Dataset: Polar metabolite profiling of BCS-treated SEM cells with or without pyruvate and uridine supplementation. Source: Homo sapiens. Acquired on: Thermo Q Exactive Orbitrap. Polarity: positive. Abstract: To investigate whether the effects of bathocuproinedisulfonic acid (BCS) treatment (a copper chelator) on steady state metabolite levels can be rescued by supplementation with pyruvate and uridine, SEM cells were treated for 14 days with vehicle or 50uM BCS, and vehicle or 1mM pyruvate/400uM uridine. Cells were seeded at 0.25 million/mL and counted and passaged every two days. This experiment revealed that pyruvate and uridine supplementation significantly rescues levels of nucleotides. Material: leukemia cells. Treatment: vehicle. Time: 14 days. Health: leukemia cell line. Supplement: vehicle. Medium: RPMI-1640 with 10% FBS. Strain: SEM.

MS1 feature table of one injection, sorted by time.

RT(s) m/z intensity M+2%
348 179.063 4.1e4 -
349 266.088 3.7e5 -
349 250.987 2.3e5 -
349 284.098 2.2e5 -
349 663.449 1.9e5 -
349 404.979 1.5e5 -
349 229.198 1.4e5 -
349 352.319 1.1e5 -
349 173.164 1.0e5 -
349 786.591 8.3e4 -
349 337.009 8.3e4 -
349 198.148 7.6e4 -
349 142.086 6.4e4 -
349 184.112 6.2e4 -
349 211.096 5.8e4 -
349 216.195 5.2e4 -
349 314.146 4.2e4 -
349 180.101 4.1e4 -
349 164.066 3.9e4 -
351 339.025 5.2e5 -
351 321.014 1.7e5 -
351 532.438 1.3e5 -
351 207.061 1.1e5 -
351 313.174 7.7e4 -
351 734.000 6.5e4 -
351 515.411 6.5e4 -
351 496.937 6.1e4 -
351 208.169 6.0e4 -
351 383.215 5.9e4 -
351 392.010 4.5e4 -
351 283.189 4.3e4 -
351 283.174 4.3e4 -
351 432.277 4.1e4 -
351 109.101 3.9e4 -
351 199.096 3.8e4 -
351 461.205 3.8e4 -
352 130.086 2.4e5 -
352 245.065 1.5e5 -
352 372.990 1.0e5 -
352 283.037 9.7e4 -
352 124.039 9.6e4 -
352 118.050 7.1e4 -
352 123.099 5.0e4 -
352 168.138 4.9e4 -
354 263.075 4.3e5 -
354 630.043 2.7e5 -
354 836.905 2.0e5 -
354 189.050 1.6e5 -
354 106.086 1.4e5 -
354 172.133 1.4e5 -
354 189.039 9.5e4 -
354 388.985 9.2e4 -
354 229.042 8.0e4 -
354 242.086 7.4e4 -
354 421.320 6.6e4 -
354 198.185 6.3e4 -
354 83.085 5.0e4 -
354 287.220 5.0e4 -
354 175.148 4.3e4 -
354 696.944 4.2e4 -
354 285.205 4.1e4 -
355 206.065 2.2e5 -
355 680.472 9.9e4 -
355 391.001 8.7e4 -
355 219.056 8.3e4 -
355 247.042 7.5e4 -
355 310.109 7.5e4 -
355 193.158 7.4e4 -
355 247.087 7.0e4 -
355 235.153 6.9e4 -
355 312.113 6.8e4 -
355 345.171 6.2e4 -
355 852.878 5.8e4 -
355 344.204 4.5e4 -
355 135.080 4.5e4 -
355 131.081 4.5e4 -
355 230.139 4.1e4 -
357 118.081 2.3e5 -
357 119.083 1.8e5 -
357 338.154 1.0e5 -
357 168.089 7.8e4 -
357 154.086 6.7e4 -
357 193.133 6.6e4 -
357 203.062 6.2e4 -
357 174.112 5.8e4 -
357 156.138 5.3e4 -
357 297.133 5.2e4 -
357 171.101 4.6e4 -
357 506.255 4.2e4 -
357 703.567 4.2e4 -
358 139.124 1.6e5 -
358 261.155 1.1e5 -
358 188.055 1.1e5 -
358 123.013 8.2e4 -
358 253.154 5.9e4 -
358 81.044 5.2e4 -
358 270.115 5.0e4 -
358 281.139 4.7e4 -
358 254.107 4.7e4 -
358 213.148 3.8e4 -
358 170.081 3.7e4 -
358 252.188 3.5e4 -
360 127.072 5.3e5 -
360 192.050 4.7e5 -
360 162.076 4.0e5 -
360 224.076 2.2e5 -
360 138.122 1.5e5 -
360 517.419 1.0e5 -
360 74.086 1.0e5 -
360 377.164 9.2e4 -
360 356.153 8.4e4 -
360 209.153 8.0e4 -
360 394.168 7.5e4 -
360 722.503 7.1e4 -
360 346.147 6.9e4 -
360 396.964 6.0e4 -
360 330.007 4.4e4 -
360 171.109 4.3e4 -
360 216.122 4.2e4 -
360 230.247 3.9e4 -
361 134.117 2.4e5 -
361 172.116 2.1e5 -
361 91.107 1.9e5 -
361 210.060 1.8e5 -
361 194.084 1.5e5 -
361 363.170 1.0e5 -
361 200.164 9.9e4 -
361 377.248 8.6e4 -
361 268.172 8.5e4 -
361 152.070 6.4e4 -
361 123.040 6.2e4 -
361 245.193 5.6e4 -
361 294.226 5.2e4 -
361 156.029 4.8e4 -
361 195.137 4.5e4 -
361 71.084 3.8e4 -
363 119.083 1.8e5 -
363 370.231 1.6e5 -
363 410.071 1.4e5 -
363 323.143 1.2e5 -
363 212.164 9.5e4 -
363 415.027 9.3e4 -
363 516.036 9.2e4 -
363 428.081 9.2e4 -
363 837.907 8.4e4 -
363 505.111 7.2e4 -
363 188.128 6.3e4 -
363 115.050 6.0e4 -
363 180.145 6.0e4 -
363 227.138 5.8e4 -
363 165.113 5.8e4 -
363 252.996 5.0e4 -
363 228.122 4.9e4 -
363 215.066 4.7e4 -
363 248.169 4.7e4 -
363 94.065 4.3e4 -
363 177.112 4.0e4 -
364 118.082 2.8e5 -
364 118.120 1.1e5 -
364 132.108 9.8e4 -
364 132.141 8.5e4 -
364 175.090 6.7e4 -
364 326.252 6.2e4 -
364 330.160 5.6e4 -
364 219.174 5.6e4 -
364 137.112 5.5e4 -
364 395.996 5.3e4 -
364 294.115 4.8e4 -
364 126.091 4.6e4 -
364 279.179 4.5e4 -
366 199.180 1.5e5 -
366 185.164 9.1e4 -
366 214.180 8.8e4 -
366 200.128 6.7e4 -
366 139.162 6.1e4 -
366 185.117 5.8e4 -
366 400.252 5.6e4 -
366 240.152 4.8e4 -
366 123.116 4.0e4 -
367 280.135 2.2e5 -
367 157.169 1.5e5 -
367 90.066 1.1e5 -
367 290.268 7.8e4 -
367 782.951 5.5e4 -
367 297.241 4.4e4 -
367 164.106 4.2e4 -
367 258.169 4.0e4 -
367 180.101 3.6e4 -
369 460.202 1.1e5 -
369 294.081 5.3e4 -
369 152.128 4.1e4 -
369 261.241 4.0e4 -
370 155.054 9.6e4 -
370 221.091 9.6e4 -
370 196.126 6.7e4 -
370 230.174 5.5e4 -
370 432.053 4.8e4 -
370 276.194 4.8e4 -
372 138.076 1.7e5 -
372 320.076 1.2e5 -
